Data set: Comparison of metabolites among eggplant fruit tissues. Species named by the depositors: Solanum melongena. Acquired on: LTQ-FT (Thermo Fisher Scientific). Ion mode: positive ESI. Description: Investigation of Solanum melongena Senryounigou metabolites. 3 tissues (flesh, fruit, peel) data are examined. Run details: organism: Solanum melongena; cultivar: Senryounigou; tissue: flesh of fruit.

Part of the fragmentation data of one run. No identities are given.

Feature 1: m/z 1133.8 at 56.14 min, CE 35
{1101.4, 100}  {1102.5, 48}

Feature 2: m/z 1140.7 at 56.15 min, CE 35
{1010.6, 4}  {1053.6, 5}  {1081.6, 100}  {1082.7, 59}  {1083.6, 20}  {1084.8, 4}  {1121.6, 37}  {1122.6, 23}  {1123.7, 10}

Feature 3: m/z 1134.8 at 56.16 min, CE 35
{1101.5, 100}  {1102.5, 85}  {1103.5, 22}

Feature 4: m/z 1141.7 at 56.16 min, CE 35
{1010.7, 5}  {1081.6, 100}  {1082.7, 68}  {1083.6, 23}  {1084.7, 7}  {1111.7, 4}  {1121.7, 41}  {1122.6, 22}  {1123.7, 12}  {1124.8, 3}

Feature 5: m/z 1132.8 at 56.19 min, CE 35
{665.3, 3}  {1043.5, 5}  {1101.5, 100}  {1102.4, 4}

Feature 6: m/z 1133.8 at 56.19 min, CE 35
{1043.4, 3}  {1101.4, 100}  {1102.5, 50}

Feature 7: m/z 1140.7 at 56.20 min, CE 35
{1010.5, 4}  {1053.5, 4}  {1054.5, 3}  {1081.6, 100}  {1082.7, 64}  {1083.6, 25}  {1084.8, 7}  {1121.6, 36}  {1122.6, 24}  {1123.8, 8}

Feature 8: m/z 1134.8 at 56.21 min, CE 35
{1101.5, 100}  {1102.5, 85}  {1103.4, 26}

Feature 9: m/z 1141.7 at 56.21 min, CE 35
{1010.6, 3}  {1053.7, 3}  {1081.6, 100}  {1082.7, 61}  {1083.6, 22}  {1084.8, 8}  {1121.7, 41}  {1122.7, 20}  {1123.7, 11}  {1124.7, 3}

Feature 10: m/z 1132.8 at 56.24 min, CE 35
{665.4, 3}  {1043.5, 4}  {1101.5, 100}

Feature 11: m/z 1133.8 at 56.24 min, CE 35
{1101.5, 100}  {1102.5, 44}

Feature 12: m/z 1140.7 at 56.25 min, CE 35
{1010.7, 5}  {1054.7, 3}  {1081.6, 100}  {1082.6, 51}  {1083.6, 22}  {1084.6, 6}  {1111.7, 3}  {1121.7, 33}  {1122.6, 21}  {1123.6, 7}

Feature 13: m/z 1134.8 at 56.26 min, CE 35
{1101.5, 100}  {1102.4, 99}  {1103.5, 23}

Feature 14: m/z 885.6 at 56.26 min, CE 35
{547.4, 47}  {548.4, 10}  {580.2, 4}  {606.3, 4}  {607.4, 100}  {608.3, 21}  {827.6, 4}  {857.6, 22}  {858.7, 11}

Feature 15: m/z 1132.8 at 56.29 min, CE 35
{1043.4, 4}  {1101.4, 100}  {1102.5, 3}

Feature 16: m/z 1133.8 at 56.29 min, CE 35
{1101.5, 100}  {1102.5, 54}

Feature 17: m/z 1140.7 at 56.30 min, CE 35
{1010.7, 6}  {1053.8, 3}  {1081.1, 5}  {1081.7, 100}  {1082.6, 57}  {1083.7, 22}  {1084.8, 7}  {1111.8, 4}  {1121.7, 40}  {1122.7, 26}  {1123.6, 13}

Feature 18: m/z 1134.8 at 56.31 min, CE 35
{1101.5, 90}  {1102.4, 100}  {1103.5, 25}

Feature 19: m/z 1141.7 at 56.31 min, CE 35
{1010.6, 4}  {1053.8, 3}  {1081.6, 100}  {1082.7, 56}  {1083.7, 25}  {1084.7, 6}  {1121.7, 36}  {1122.6, 21}  {1123.6, 8}

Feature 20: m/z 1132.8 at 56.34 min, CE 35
{1043.4, 4}  {1101.5, 100}

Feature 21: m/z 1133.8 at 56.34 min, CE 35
{1101.5, 100}  {1102.5, 47}

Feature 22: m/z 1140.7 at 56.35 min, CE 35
{1010.5, 8}  {1053.6, 3}  {1081.6, 100}  {1082.7, 57}  {1083.7, 18}  {1084.7, 6}  {1111.7, 3}  {1121.7, 40}  {1122.7, 29}  {1123.6, 7}  {1124.6, 3}

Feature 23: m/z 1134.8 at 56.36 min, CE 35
{1101.5, 100}  {1102.5, 96}  {1103.5, 23}

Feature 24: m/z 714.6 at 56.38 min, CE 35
{534.4, 14}  {571.5, 5}  {696.4, 100}  {697.3, 7}

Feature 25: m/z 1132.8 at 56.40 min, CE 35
{665.2, 3}  {1043.5, 4}  {1101.5, 100}  {1102.5, 5}

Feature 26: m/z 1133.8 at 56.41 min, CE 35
{1101.5, 100}  {1102.5, 57}

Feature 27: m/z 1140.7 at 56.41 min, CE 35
{1010.7, 4}  {1011.6, 3}  {1081.6, 100}  {1082.6, 62}  {1083.6, 21}  {1084.7, 7}  {1121.7, 42}  {1122.7, 22}  {1123.7, 7}

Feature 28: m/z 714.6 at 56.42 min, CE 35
{516.5, 3}  {534.3, 23}  {696.4, 100}  {697.4, 11}

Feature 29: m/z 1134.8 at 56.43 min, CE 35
{1101.5, 100}  {1102.5, 99}  {1103.5, 28}

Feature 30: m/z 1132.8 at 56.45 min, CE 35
{1101.5, 100}  {1102.4, 5}

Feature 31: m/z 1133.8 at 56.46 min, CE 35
{1101.4, 100}  {1102.5, 48}

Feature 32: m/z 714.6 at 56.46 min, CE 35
{534.4, 16}  {696.3, 100}  {697.5, 4}

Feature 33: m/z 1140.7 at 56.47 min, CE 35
{1010.7, 7}  {1053.6, 4}  {1054.8, 4}  {1081.0, 7}  {1081.7, 100}  {1082.7, 54}  {1083.6, 26}  {1084.6, 7}  {1111.8, 4}  {1121.7, 42}  {1122.7, 29}  {1123.7, 5}

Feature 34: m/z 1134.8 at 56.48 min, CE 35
{1044.5, 3}  {1101.5, 100}  {1102.5, 98}  {1103.5, 27}

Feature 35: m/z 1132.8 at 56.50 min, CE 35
{1043.4, 4}  {1101.5, 100}  {1102.6, 3}

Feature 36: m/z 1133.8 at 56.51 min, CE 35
{1043.4, 4}  {1101.5, 100}  {1102.5, 54}

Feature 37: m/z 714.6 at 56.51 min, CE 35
{516.6, 4}  {534.4, 17}  {696.4, 100}  {697.4, 6}

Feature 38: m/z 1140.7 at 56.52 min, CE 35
{1010.6, 6}  {1053.7, 4}  {1054.8, 4}  {1081.0, 10}  {1081.7, 100}  {1082.7, 52}  {1083.6, 23}  {1084.6, 5}  {1111.5, 4}  {1121.6, 48}  {1122.6, 21}  {1123.7, 10}  {1124.8, 3}

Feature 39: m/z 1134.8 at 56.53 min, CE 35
{1101.5, 100}  {1102.5, 94}  {1103.6, 23}

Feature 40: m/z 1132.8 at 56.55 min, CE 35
{665.5, 5}  {1043.5, 4}  {1101.4, 100}  {1102.5, 5}

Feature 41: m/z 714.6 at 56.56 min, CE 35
{516.4, 3}  {534.3, 14}  {696.4, 100}  {697.4, 4}

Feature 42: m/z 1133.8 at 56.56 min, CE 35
{1101.4, 100}  {1102.5, 49}

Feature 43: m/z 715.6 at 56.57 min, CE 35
{534.4, 17}  {535.5, 6}  {552.1, 4}  {696.4, 100}  {697.4, 38}

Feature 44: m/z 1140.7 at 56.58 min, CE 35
{879.6, 4}  {1010.5, 4}  {1053.6, 3}  {1081.6, 100}  {1082.7, 69}  {1083.7, 27}  {1084.7, 7}  {1111.6, 3}  {1121.7, 41}  {1122.7, 23}  {1123.8, 8}  {1124.8, 3}

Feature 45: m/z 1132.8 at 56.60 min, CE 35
{665.4, 4}  {1043.3, 4}  {1101.4, 100}  {1102.5, 4}

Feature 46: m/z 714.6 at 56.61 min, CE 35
{534.4, 16}  {696.4, 100}  {697.5, 4}

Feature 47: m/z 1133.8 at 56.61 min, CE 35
{1101.5, 100}  {1102.5, 47}

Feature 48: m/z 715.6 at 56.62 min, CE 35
{534.4, 18}  {535.4, 6}  {552.2, 5}  {696.4, 100}  {697.4, 39}

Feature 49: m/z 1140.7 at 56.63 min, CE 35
{1010.6, 6}  {1053.8, 3}  {1081.6, 100}  {1082.7, 59}  {1083.7, 24}  {1084.8, 5}  {1121.7, 39}  {1122.7, 23}  {1123.7, 9}

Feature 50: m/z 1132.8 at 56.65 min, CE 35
{1043.6, 3}  {1101.5, 100}

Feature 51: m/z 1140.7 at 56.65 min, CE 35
{1010.5, 5}  {1011.6, 4}  {1081.7, 100}  {1082.6, 57}  {1083.7, 24}  {1084.8, 5}  {1121.6, 39}  {1122.7, 28}  {1123.7, 12}
